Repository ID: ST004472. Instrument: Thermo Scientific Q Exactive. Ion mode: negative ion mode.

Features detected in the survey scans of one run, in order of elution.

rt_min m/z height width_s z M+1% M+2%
7.20 457.236 5.2e5 4 - - -
7.20 406.167 4.3e5 5 - - -
7.20 331.176 3.8e5 4 - - -
7.20 544.266 3.3e5 4 1 39 -
7.20 260.104 3.1e5 4 - - -
7.20 513.918 2.2e5 2 - - -
7.20 437.267 1.8e5 4 - - -
7.20 496.247 1.8e5 3 - - -
7.20 479.298 1.7e5 4 - - -
7.20 557.919 1.6e5 2 - - -
7.20 518.283 1.5e5 4 - - -
7.20 337.167 1.4e5 5 - - -
7.20 529.918 1.3e5 2 - - -
7.20 314.583 1.3e5 2 - - -
7.20 198.034 1.3e5 4 - - -
7.20 568.267 5.8e5 4 - - -
7.20 435.252 5.8e5 4 - - -
7.20 409.236 5.4e5 5 1 24 -
7.20 226.996 4.1e5 14 - - -
7.20 496.268 3.3e5 4 - - -
7.20 481.236 2.5e5 4 - - -
7.20 605.322 2.1e5 4 - - -
7.20 462.286 1.9e5 5 - - -
7.20 325.129 1.7e5 3 - - -
7.20 393.278 1.7e5 2 - - -
7.20 140.986 1.6e5 8 - - -
7.20 398.104 1.6e5 5 - - -
7.20 365.246 1.5e5 11 - - -
7.20 210.931 1.4e5 11 - - -
7.20 313.238 1.3e5 3 - - -
7.21 142.998 3.4e5 9 - - -
7.21 498.262 2.4e5 4 - - -
7.21 834.527 2.1e5 4 - - -
7.21 144.045 1.7e5 5 - - -
7.21 271.041 1.7e5 5 - - -
7.21 598.306 1.4e5 4 - - -
7.21 408.185 1.3e5 4 - - -
7.21 315.145 2.3e5 4 - - -
7.21 730.667 1.3e5 3 - - -
7.21 458.240 1.3e5 5 - - -
7.22 224.165 1.6e5 11 - - -
7.22 96.970 1.4e5 12 - - -
7.23 208.934 3.1e5 12 - - -
7.23 571.288 2.3e5 6 - - -
7.25 285.126 2.6e5 7 - - -
7.25 578.326 2.2e5 3 - - -
7.25 228.993 1.6e5 10 - - -
7.25 100.004 4.1e5 10 - - -
7.30 118.041 1.5e5 63 - - -
7.32 231.077 3.3e5 12 1 13 -
7.33 530.279 4.5e5 8 - - -
7.33 136.051 1.3e5 63 - - -
7.35 661.276 1.7e5 7 - - -
7.36 531.282 1.4e5 6 - - -
7.38 621.999 1.9e5 20 - - -
7.38 183.060 1.4e5 59 - - -
7.39 597.494 2.0e5 44 - - -
7.39 695.000 1.7e5 11 - - -
7.39 640.997 2.3e5 37 - - -
7.40 946.007 1.9e5 9 - - -
7.40 872.674 1.8e5 14 - - -
7.42 835.342 1.8e5 12 - - -
7.42 330.919 1.5e5 25 - - -
7.42 461.657 1.6e5 20 - - -
7.43 178.051 4.6e5 7 - - -
7.46 874.005 1.8e5 16 - - -
7.47 172.098 2.3e5 9 - - -
7.47 193.062 1.4e5 7 - - -
7.49 801.339 1.7e5 6 - - -
7.50 263.628 1.7e5 6 2 33 -
7.50 498.262 6.8e5 6 1 27 -
7.50 875.337 1.4e5 24 - - -
7.51 528.263 2.1e5 7 1 30 -
7.52 462.286 2.4e5 6 1 30 -
7.52 500.260 1.9e5 6 1 42 -
7.53 243.062 2.3e5 22 - - -
7.53 802.669 1.8e5 14 - - -
7.53 234.048 1.5e5 25 - - -
7.53 158.082 2.8e5 33 - - -
7.53 554.656 2.1e5 26 - - -
7.54 479.325 1.8e5 11 - - -
7.54 692.004 1.9e5 9 - - -
7.54 639.666 1.8e5 10 - - -
7.54 598.492 1.7e5 19 - - -
7.54 840.668 1.6e5 3 - - -
7.55 500.278 7.0e5 6 1 29 34
7.55 552.658 4.2e5 34 - - -
7.55 412.981 2.2e5 31 - - -
7.55 596.495 2.1e5 40 - - -
7.55 123.048 2.0e5 40 - - -
7.55 549.996 1.6e5 6 - - -
7.55 622.997 1.5e5 26 - - -
7.55 570.992 2.0e5 40 - - -
7.56 568.995 1.6e5 44 - - -
7.56 730.668 2.0e5 26 - - -
7.57 500.321 6.1e5 38 - - -
7.57 496.993 4.2e5 40 - - -
7.57 785.668 2.2e5 10 - - -
7.57 804.001 1.3e5 19 - - -
7.58 300.984 3.3e5 43 - - -
